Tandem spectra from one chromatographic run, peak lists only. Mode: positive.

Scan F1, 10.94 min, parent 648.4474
117.092[6]
175.134[5]
203.095[4]
232.117[4]
331.211[4]
337.107[5]
371.242[3]
380.250[6]
389.253[10]
409.269[7]
438.290[7]
447.295[10]
467.314[6]
505.338[8]
525.356[3]
563.380[8]
621.421[10]
648.448[100]

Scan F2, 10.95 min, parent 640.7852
115.075[31]
117.091[61]
157.105[30]
175.134[50]
186.125[31]
313.201[34]
380.250[49]
389.254[78]
409.269[50]
409.769[30]
438.292[58]
447.294[100]
448.299[26]
467.313[57]
496.332[42]
505.338[70]
563.377[59]
621.418[45]

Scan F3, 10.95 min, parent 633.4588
87.045[43]
99.081[36]
108.086[100]
115.076[35]
117.092[88]
137.108[43]
157.106[24]
157.124[39]
166.127[22]
175.133[80]
195.150[25]
197.114[13]
233.175[46]
389.251[29]
447.297[40]
505.340[32]
563.377[30]
621.421[29]

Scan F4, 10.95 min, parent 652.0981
174.073[13]
175.071[7]
203.095[14]
232.114[11]
249.063[11]
261.137[9]
307.105[7]
337.106[24]
365.146[10]
423.189[7]
505.336[7]
563.378[8]
621.427[11]
648.447[95]
648.782[100]
649.115[70]
649.451[22]
649.785[8]

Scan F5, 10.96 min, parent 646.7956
117.092[49]
174.074[27]
175.134[42]
186.125[27]
203.095[26]
233.177[26]
313.199[30]
371.244[32]
380.248[45]
389.253[68]
409.269[50]
438.292[46]
447.296[100]
467.313[47]
496.333[37]
505.336[87]
563.380[64]
621.421[66]

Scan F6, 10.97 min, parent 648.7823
117.092[9]
175.134[6]
232.115[6]
313.200[5]
337.106[8]
380.249[7]
389.252[12]
409.270[10]
438.292[10]
447.296[17]
467.313[8]
467.812[6]
496.333[6]
505.337[15]
525.356[5]
563.380[11]
621.420[14]
648.781[100]

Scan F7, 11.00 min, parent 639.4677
117.092[88]
175.134[55]
313.201[39]
351.227[40]
380.249[51]
389.254[94]
409.270[73]
409.774[37]
438.292[90]
438.793[33]
447.294[100]
448.300[39]
467.313[72]
467.816[35]
496.334[45]
505.335[83]
563.380[48]
621.421[50]

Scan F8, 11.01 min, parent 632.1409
87.044[34]
99.082[33]
108.087[100]
115.077[29]
117.092[83]
137.108[35]
157.122[46]
166.129[18]
175.134[57]
186.124[22]
195.151[25]
233.177[33]
313.201[18]
389.256[34]
447.295[38]
505.337[33]
563.380[28]
621.421[16]

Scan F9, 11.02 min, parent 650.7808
174.073[4]
203.094[3]
232.117[2]
249.065[3]
307.106[3]
337.107[6]
365.149[2]
389.252[3]
447.297[3]
481.233[2]
505.338[3]
563.378[3]
597.321[2]
621.420[4]
648.112[80]
648.447[100]
648.781[56]
649.116[25]

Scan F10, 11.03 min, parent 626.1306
117.092[3]
175.134[2]
477.993[2]
478.996[3]
540.011[3]
541.010[10]
559.024[3]
622.032[10]
623.035[100]
624.038[23]

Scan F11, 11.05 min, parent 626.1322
117.091[2]
476.996[2]
477.992[3]
478.994[4]
540.006[2]
541.010[10]
559.023[4]
622.034[11]
623.035[100]
624.037[20]

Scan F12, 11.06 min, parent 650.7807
174.073[3]
203.094[4]
209.033[2]
232.115[3]
247.048[2]
249.065[3]
337.107[8]
365.148[2]
389.254[2]
447.294[3]
505.339[3]
563.378[3]
597.317[2]
621.421[2]
648.113[81]
648.447[100]
648.783[63]
649.114[24]

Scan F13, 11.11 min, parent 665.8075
115.077[40]
117.092[95]
157.122[40]
175.135[46]
380.250[44]
389.255[84]
409.270[56]
438.293[72]
438.790[51]
445.284[43]
447.295[100]
496.329[73]
505.334[97]
554.379[52]
563.382[72]
621.422[84]
622.420[46]
663.467[39]

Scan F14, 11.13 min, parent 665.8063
115.077[70]
117.091[64]
157.105[36]
157.123[37]
175.134[49]
186.126[43]
351.226[37]
380.248[42]
389.252[46]
409.271[63]
409.770[40]
447.298[90]
467.314[78]
496.334[38]
496.838[36]
505.336[100]
563.378[62]
621.424[57]

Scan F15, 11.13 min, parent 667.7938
115.075[5]
117.091[5]
174.075[5]
313.201[5]
371.240[5]
380.248[4]
389.254[7]
409.269[7]
438.292[8]
447.294[7]
467.310[11]
467.814[5]
496.331[7]
505.336[9]
525.855[4]
563.383[8]
621.418[9]
667.794[100]

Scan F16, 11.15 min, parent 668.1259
117.091[12]
175.133[6]
313.201[7]
331.209[6]
380.246[8]
389.256[13]
409.270[12]
438.293[13]
438.791[8]
447.295[16]
467.314[11]
467.816[7]
496.336[7]
505.339[11]
554.374[6]
563.379[11]
621.424[13]
668.129[100]

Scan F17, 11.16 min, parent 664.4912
117.092[58]
175.134[52]
233.176[32]
351.225[30]
371.243[35]
380.247[35]
389.253[89]
409.268[66]
438.290[63]
447.295[100]
448.296[30]
467.312[71]
467.815[45]
496.330[44]
496.833[33]
505.338[75]
563.379[66]
621.422[78]

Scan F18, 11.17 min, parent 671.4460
174.073[10]
203.094[7]
209.035[6]
232.114[4]
247.049[5]
249.062[6]
307.105[6]
481.239[5]
505.339[6]
563.379[6]
621.419[5]
655.360[5]
667.458[8]
667.794[88]
668.128[100]
668.462[74]
668.794[23]
669.136[7]

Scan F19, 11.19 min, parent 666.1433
117.091[60]
175.133[41]
233.175[30]
351.228[29]
371.241[27]
380.248[38]
389.252[76]
409.270[55]
438.291[56]
438.791[29]
447.296[100]
467.311[50]
467.814[29]
496.335[43]
505.339[83]
525.358[38]
563.379[64]
621.422[74]

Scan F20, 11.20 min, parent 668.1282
117.092[8]
313.201[5]
351.228[6]
380.251[9]
389.254[10]
409.271[12]
438.288[10]
438.794[6]
447.296[15]
467.313[10]
467.815[6]
496.331[6]
496.835[6]
505.337[14]
525.354[7]
563.380[11]
621.421[15]
668.130[100]

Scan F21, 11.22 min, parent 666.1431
117.092[74]
175.134[53]
186.125[34]
233.176[34]
313.200[38]
351.227[35]
380.248[60]
389.252[81]
409.271[64]
438.290[75]
447.294[100]
467.312[77]
467.814[33]
496.334[56]
505.336[99]
525.353[35]
563.379[90]
621.423[81]

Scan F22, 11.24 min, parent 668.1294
117.091[7]
175.134[5]
351.227[5]
371.243[4]
380.248[8]
389.252[10]
409.269[9]
438.291[12]
438.791[5]
447.296[15]
467.313[10]
496.333[7]
505.336[12]
525.352[5]
563.381[10]
621.421[12]
622.427[5]
668.129[100]

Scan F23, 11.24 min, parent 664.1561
117.091[66]
175.134[56]
186.125[37]
351.229[34]
380.248[45]
389.253[88]
409.269[75]
409.770[36]
438.291[78]
438.792[44]
447.295[100]
467.312[67]
467.815[36]
496.335[46]
505.337[89]
525.354[36]
563.378[65]
621.423[86]

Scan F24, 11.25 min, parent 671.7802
174.073[11]
203.095[7]
209.031[6]
232.114[9]
249.063[6]
261.136[7]
365.145[7]
447.295[6]
481.231[6]
505.337[7]
539.277[5]
563.380[6]
621.422[10]
667.793[14]
668.129[100]
668.463[83]
668.798[41]
669.133[11]

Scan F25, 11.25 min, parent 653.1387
87.044[11]
99.080[13]
108.087[46]
115.075[14]
117.091[48]
137.107[29]
157.122[27]
175.135[33]
195.149[10]
233.175[21]
337.106[100]
338.108[14]
389.249[15]
447.299[26]
505.335[18]
563.383[14]
564.382[10]
621.420[12]

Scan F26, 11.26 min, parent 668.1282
117.091[8]
175.134[6]
351.228[6]
371.242[6]
380.247[8]
389.252[13]
409.272[10]
438.292[10]
438.793[5]
447.294[14]
467.313[11]
467.813[5]
496.333[7]
505.337[11]
525.352[5]
563.377[9]
621.421[13]
668.129[100]

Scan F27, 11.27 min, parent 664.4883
117.091[48]
175.133[55]
186.125[36]
313.200[29]
380.248[44]
389.253[73]
409.271[60]
438.291[55]
438.794[33]
447.296[100]
467.311[68]
467.814[33]
496.332[48]
496.836[36]
505.336[78]
525.356[30]
563.380[74]
621.422[77]

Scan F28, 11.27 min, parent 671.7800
117.092[5]
174.074[8]
203.094[6]
209.033[6]
232.116[8]
249.064[7]
447.295[5]
481.232[6]
505.340[6]
563.379[7]
597.322[4]
621.420[8]
667.794[15]
668.129[100]
668.464[85]
668.796[38]
669.133[13]
669.466[5]

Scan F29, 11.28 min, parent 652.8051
87.045[19]
99.080[9]
108.087[57]
115.075[13]
117.092[35]
137.108[23]
157.123[24]
166.128[21]
175.135[26]
195.149[13]
233.178[18]
337.106[100]
338.109[14]
389.253[20]
447.294[28]
505.341[13]
563.383[15]
621.420[21]

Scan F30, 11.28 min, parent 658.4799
117.091[79]
175.134[55]
186.125[36]
233.175[40]
380.248[62]
389.254[96]
409.270[73]
409.771[33]
438.291[78]
438.794[36]
447.296[100]
467.314[63]
496.335[55]
496.834[37]
505.338[59]
525.357[39]
563.377[51]
621.421[71]

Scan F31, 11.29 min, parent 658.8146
117.092[59]
157.123[30]
175.134[69]
186.125[34]
233.175[31]
380.247[51]
389.252[62]
409.268[56]
409.769[39]
438.290[79]
447.295[100]
467.312[60]
467.811[29]
496.331[53]
505.339[62]
525.355[39]
563.378[46]
621.422[47]

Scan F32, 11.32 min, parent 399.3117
115.964[7]
116.972[6]
117.959[3]
133.976[4]
147.118[5]
191.143[4]
230.065[3]
248.076[9]
264.100[6]
266.098[4]
271.108[6]
324.651[5]
345.170[5]
352.679[21]
353.188[8]
353.679[6]
399.309[100]

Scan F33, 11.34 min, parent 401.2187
115.965[4]
116.970[6]
117.962[10]
131.087[5]
133.974[8]
147.118[11]
191.144[5]
246.094[5]
248.072[13]
264.103[14]
271.110[8]
344.660[6]
352.682[36]
353.183[17]
353.681[12]
354.180[8]
354.684[5]
399.310[100]

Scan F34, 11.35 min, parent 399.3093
115.965[11]
116.968[3]
117.959[4]
147.118[11]
149.985[3]
191.142[4]
248.074[7]
264.104[5]
266.098[4]
324.652[7]
344.672[4]
352.680[22]
353.182[9]
353.680[6]
399.311[100]

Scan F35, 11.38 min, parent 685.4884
115.076[58]
117.090[100]
157.124[48]
203.092[50]
232.116[51]
313.197[52]
380.246[49]
389.253[94]
409.265[74]
438.288[83]
447.295[69]
467.313[46]
505.342[67]
525.357[54]
563.388[71]
621.420[76]
677.447[47]
679.467[80]

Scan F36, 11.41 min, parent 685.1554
115.076[44]
117.092[66]
175.134[79]
371.243[44]
380.249[65]
389.250[92]
409.271[58]
438.293[48]
445.284[39]
447.293[68]
467.315[74]
496.330[48]
496.834[34]
505.335[80]
525.357[39]
563.379[61]
621.415[56]
679.466[100]

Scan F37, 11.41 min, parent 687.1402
115.075[4]
117.092[7]
175.132[7]
380.247[5]
389.252[7]
409.270[6]
409.767[5]
437.282[4]
438.287[7]
447.296[9]
467.309[5]
496.332[8]
505.337[8]
525.355[8]
563.378[10]
621.424[5]
679.464[8]
687.141[100]

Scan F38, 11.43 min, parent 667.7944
99.082[3]
117.091[6]
175.133[4]
313.201[4]
331.212[3]
371.243[3]
380.246[3]
380.751[3]
389.251[6]
409.270[7]
438.289[6]
447.295[9]
467.311[6]
496.335[3]
505.340[7]
563.383[6]
621.420[7]
667.794[100]

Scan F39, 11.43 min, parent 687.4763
117.091[9]
157.105[5]
186.126[7]
380.249[10]
389.254[9]
409.272[11]
409.772[6]
438.289[12]
447.296[15]
467.312[12]
496.334[11]
505.338[12]
525.353[6]
563.381[9]
583.396[6]
621.420[11]
679.466[10]
687.478[100]

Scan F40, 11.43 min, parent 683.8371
117.091[49]
175.134[38]
233.177[45]
365.140[38]
366.142[43]
380.247[54]
389.252[64]
409.270[56]
438.292[67]
447.296[100]
467.310[66]
467.813[37]
496.334[57]
505.336[61]
563.382[62]
621.419[49]
679.465[69]
680.465[43]

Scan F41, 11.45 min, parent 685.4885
117.091[66]
175.134[57]
186.125[45]
313.201[43]
380.248[73]
389.252[95]
409.267[85]
438.289[90]
447.293[95]
467.314[66]
496.332[71]
505.336[100]
525.354[45]
554.376[41]
563.376[85]
621.423[85]
679.466[80]
680.466[41]

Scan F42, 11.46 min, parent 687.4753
117.091[10]
175.134[11]
380.249[9]
389.253[10]
409.269[11]
438.290[13]
438.791[8]
447.295[12]
467.313[15]
467.814[6]
496.331[10]
505.336[11]
525.355[7]
563.378[13]
621.418[11]
679.462[12]
680.468[6]
687.475[100]

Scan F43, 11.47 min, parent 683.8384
117.092[77]
175.133[50]
186.125[58]
313.200[48]
380.247[70]
389.254[83]
409.268[88]
438.291[91]
447.297[98]
467.309[63]
467.811[48]
496.332[57]
505.338[100]
525.354[46]
563.379[96]
621.419[97]
679.463[85]
680.468[46]

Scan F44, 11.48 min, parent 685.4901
117.092[67]
175.133[52]
313.201[39]
371.246[41]
380.250[46]
389.251[65]
409.268[77]
438.290[60]
447.293[100]
467.311[69]
467.814[41]
496.331[70]
496.835[38]
505.337[77]
525.355[39]
563.380[73]
621.419[72]
679.462[77]

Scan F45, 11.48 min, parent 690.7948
174.074[4]
203.095[3]
232.113[3]
249.062[3]
505.338[3]
539.275[3]
679.470[3]
680.466[2]
686.810[8]
687.141[100]
687.476[92]
687.810[63]
688.145[20]
688.477[5]
688.810[3]

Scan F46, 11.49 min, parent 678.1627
115.076[10]
117.091[20]
175.133[11]
337.106[54]
365.137[100]
366.140[16]
380.248[21]
389.252[18]
409.268[20]
409.768[12]
438.290[23]
447.294[24]
448.299[10]
467.311[24]
496.334[25]
505.337[23]
563.379[13]
621.422[10]

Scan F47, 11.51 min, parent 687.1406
117.091[6]
175.133[3]
380.249[4]
389.252[6]
409.268[7]
409.772[3]
438.289[6]
438.793[4]
447.295[10]
467.311[6]
496.334[4]
505.338[6]
525.354[4]
554.373[3]
563.379[6]
621.424[6]
679.463[8]
687.141[100]

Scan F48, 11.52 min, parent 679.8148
117.092[42]
175.133[27]
233.176[21]
337.106[54]
365.137[100]
366.141[23]
380.249[30]
389.254[37]
409.269[42]
438.290[50]
438.793[23]
447.295[53]
467.312[36]
496.334[41]
505.338[41]
525.352[22]
563.382[37]
621.421[36]

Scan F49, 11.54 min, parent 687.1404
117.092[4]
175.134[4]
371.243[3]
380.248[5]
389.253[6]
409.269[7]
438.289[7]
438.794[3]
447.294[8]
467.311[6]
467.813[4]
496.333[5]
505.335[7]
525.355[4]
563.381[7]
621.421[6]
679.463[7]
687.141[100]

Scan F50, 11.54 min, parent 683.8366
117.091[66]
175.134[63]
313.201[39]
380.246[57]
389.253[92]
409.268[87]
438.290[70]
438.792[45]
447.294[100]
467.311[87]
467.814[46]
496.333[76]
505.335[77]
525.354[45]
563.380[73]
621.419[81]
679.463[87]
680.464[43]

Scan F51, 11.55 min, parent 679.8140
117.091[52]
157.123[22]
175.134[42]
186.123[23]
337.107[39]
365.137[100]
380.248[30]
389.253[44]
409.271[43]
438.288[50]
447.297[56]
467.312[39]
467.816[23]
496.332[38]
505.338[50]
554.374[22]
563.377[33]
621.422[40]

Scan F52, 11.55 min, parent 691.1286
174.073[4]
232.116[3]
249.064[3]
261.137[3]
307.104[4]
447.293[3]
505.339[4]
539.272[3]
563.377[4]
597.312[3]
621.417[5]
679.462[4]
687.139[13]
687.475[100]
687.810[80]
688.145[39]
688.478[11]
688.811[4]

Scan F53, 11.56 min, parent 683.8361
117.091[62]
175.134[41]
351.226[39]
380.247[44]
389.252[74]
409.269[79]
438.289[76]
438.790[37]
447.294[100]
467.312[63]
467.813[36]
496.332[63]
496.834[35]
505.337[71]
525.354[34]
563.377[70]
621.422[73]
679.464[86]

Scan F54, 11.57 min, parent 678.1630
117.091[37]
175.134[29]
233.176[19]
337.105[51]
351.227[21]
365.138[100]
371.241[19]
380.249[24]
389.252[32]
409.268[41]
438.290[37]
447.293[51]
467.313[42]
496.330[34]
505.337[30]
525.355[21]
563.376[26]
621.424[19]

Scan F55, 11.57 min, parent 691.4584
174.072[8]
203.093[7]
209.033[5]
247.049[5]
249.065[6]
261.138[5]
307.103[5]
365.148[6]
481.232[6]
563.375[7]
621.422[9]
679.460[6]
687.141[6]
687.476[19]
687.809[100]
688.142[52]
688.479[26]
688.817[8]

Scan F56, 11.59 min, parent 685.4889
117.091[58]
175.135[38]
380.248[54]
389.252[70]
409.269[84]
409.772[35]
438.290[69]
438.791[39]
447.294[100]
467.311[63]
467.812[36]
496.333[51]
505.337[77]
525.355[37]
563.379[68]
621.422[79]
679.462[81]
680.467[34]

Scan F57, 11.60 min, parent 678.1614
117.092[43]
175.134[27]
233.178[23]
337.105[47]
351.226[21]
365.136[100]
366.142[25]
380.250[36]
389.251[39]
409.271[44]
438.291[59]
447.294[45]
467.312[51]
467.815[21]
496.334[35]
496.835[22]
505.336[38]
563.380[26]

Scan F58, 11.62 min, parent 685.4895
117.092[58]
175.133[46]
313.201[36]
380.250[60]
389.252[72]
409.269[57]
438.291[79]
438.792[40]
447.294[100]
467.311[83]
496.332[64]
496.835[33]
505.336[84]
525.355[40]
563.379[75]
621.420[80]
679.462[91]
680.467[34]

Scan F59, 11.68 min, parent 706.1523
115.076[6]
117.093[6]
365.136[100]
366.141[19]
380.242[6]
389.250[8]
409.272[8]
437.289[6]
438.287[9]
445.283[5]
447.291[7]
467.317[6]
496.333[10]
496.832[6]
621.415[11]
679.471[12]
687.472[6]
706.155[95]

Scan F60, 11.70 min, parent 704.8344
115.077[9]
117.093[8]
365.138[100]
366.143[18]
380.251[9]
389.253[16]
409.273[10]
409.770[11]
438.288[14]
445.274[8]
447.292[17]
467.314[11]
467.818[10]
496.331[13]
496.840[7]
505.335[10]
563.375[9]
621.418[11]

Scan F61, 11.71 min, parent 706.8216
115.075[6]
117.091[8]
365.137[93]
366.141[15]
387.239[6]
389.251[9]
409.269[9]
438.290[9]
438.793[7]
447.295[10]
467.313[6]
505.340[8]
525.351[6]
563.373[8]
621.423[10]
679.458[7]
687.142[6]
706.822[100]

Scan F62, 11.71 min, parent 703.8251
99.080[11]
117.092[12]
365.138[100]
366.136[17]
380.247[17]
389.254[14]
409.268[18]
438.289[17]
447.292[22]
467.308[22]
467.807[13]
496.329[15]
505.332[24]
525.355[24]
525.864[12]
563.381[16]
621.414[18]
679.461[14]

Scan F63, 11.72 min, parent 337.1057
133.977[4]
335.181[24]
335.219[5]
337.107[100]

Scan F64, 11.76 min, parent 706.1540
117.092[4]
175.134[3]
365.137[19]
366.142[4]
380.247[5]
389.255[4]
409.272[6]
438.291[5]
447.294[6]
467.311[6]
467.812[3]
496.332[4]
505.330[5]
525.354[4]
563.381[6]
621.421[6]
679.463[6]
706.152[100]

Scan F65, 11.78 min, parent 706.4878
117.092[3]
365.138[16]
366.143[4]
380.249[3]
389.251[4]
409.267[6]
438.291[6]
438.792[3]
447.293[6]
467.310[6]
467.815[3]
496.329[4]
505.337[5]
525.355[4]
563.374[4]
621.419[5]
679.463[6]
706.488[100]

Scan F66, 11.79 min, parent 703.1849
117.091[51]
175.133[50]
365.138[100]
380.245[71]
389.252[71]
409.268[72]
438.291[78]
438.790[46]
447.296[78]
467.312[74]
496.332[62]
496.834[53]
505.337[77]
525.353[50]
554.372[49]
563.376[74]
621.422[74]
679.462[80]

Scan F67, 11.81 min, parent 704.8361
117.091[47]
175.133[35]
365.136[100]
380.248[36]
389.251[52]
409.269[49]
438.290[57]
438.793[33]
447.293[67]
467.310[57]
467.815[31]
496.331[45]
496.833[26]
505.336[48]
525.353[33]
563.377[45]
621.422[56]
679.462[58]

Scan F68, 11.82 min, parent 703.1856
117.091[57]
175.133[39]
365.137[57]
380.249[61]
389.252[70]
409.266[81]
438.287[99]
438.790[41]
447.294[100]
467.312[83]
496.332[73]
496.833[45]
505.334[72]
525.353[53]
554.375[38]
563.377[64]
621.419[56]
679.463[84]

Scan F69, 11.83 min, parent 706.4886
117.091[4]
351.226[3]
365.139[8]
380.246[4]
389.253[4]
409.268[6]
438.290[6]
438.792[4]
447.294[6]
467.310[6]
496.331[5]
505.336[5]
525.352[3]
554.374[3]
563.375[4]
621.422[5]
679.462[6]
706.488[100]

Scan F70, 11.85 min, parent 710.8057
99.079[3]
175.134[3]
203.091[3]
204.091[3]
261.136[2]
365.138[27]
366.140[13]
367.141[4]
621.425[3]
679.460[4]
706.491[6]
706.821[25]
707.158[100]
707.493[60]
707.823[27]
708.160[6]
708.494[2]
710.813[4]

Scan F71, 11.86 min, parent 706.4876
117.092[3]
175.133[3]
365.138[6]
380.246[3]
389.253[4]
409.269[5]
438.290[5]
447.292[6]
467.311[5]
467.812[3]
496.332[5]
505.336[4]
525.352[3]
554.373[3]
563.378[4]
621.417[5]
679.462[5]
706.487[100]

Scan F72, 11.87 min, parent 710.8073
209.033[2]
232.112[4]
247.047[3]
249.061[2]
307.104[5]
365.138[32]
366.140[7]
367.145[2]
563.371[3]
621.413[4]
679.462[4]
706.490[4]
706.819[20]
707.156[100]
707.489[64]
707.825[21]
708.165[8]
710.804[4]

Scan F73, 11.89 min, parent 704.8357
117.091[71]
175.133[42]
365.137[77]
380.246[57]
389.251[66]
409.268[91]
438.291[97]
438.792[42]
447.294[100]
467.312[81]
467.812[45]
496.333[81]
505.335[80]
525.353[56]
554.373[42]
563.378[76]
621.421[76]
679.464[95]

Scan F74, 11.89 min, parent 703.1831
117.091[60]
175.133[50]
186.125[42]
380.247[58]
389.251[64]
409.268[100]
438.290[89]
438.792[48]
447.294[90]
467.311[91]
467.813[54]
496.332[79]
505.334[69]
525.354[55]
554.373[49]
563.378[74]
621.418[72]
679.463[78]

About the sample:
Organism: Homo sapiens
Instrument: maXis
Preparation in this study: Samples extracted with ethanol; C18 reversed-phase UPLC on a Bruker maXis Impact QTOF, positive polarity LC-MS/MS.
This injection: material: oral cavity swab; method: C18 RP-UPLC maXis Impact positive mode; clinical group: healthy late preterm infant
MassIVE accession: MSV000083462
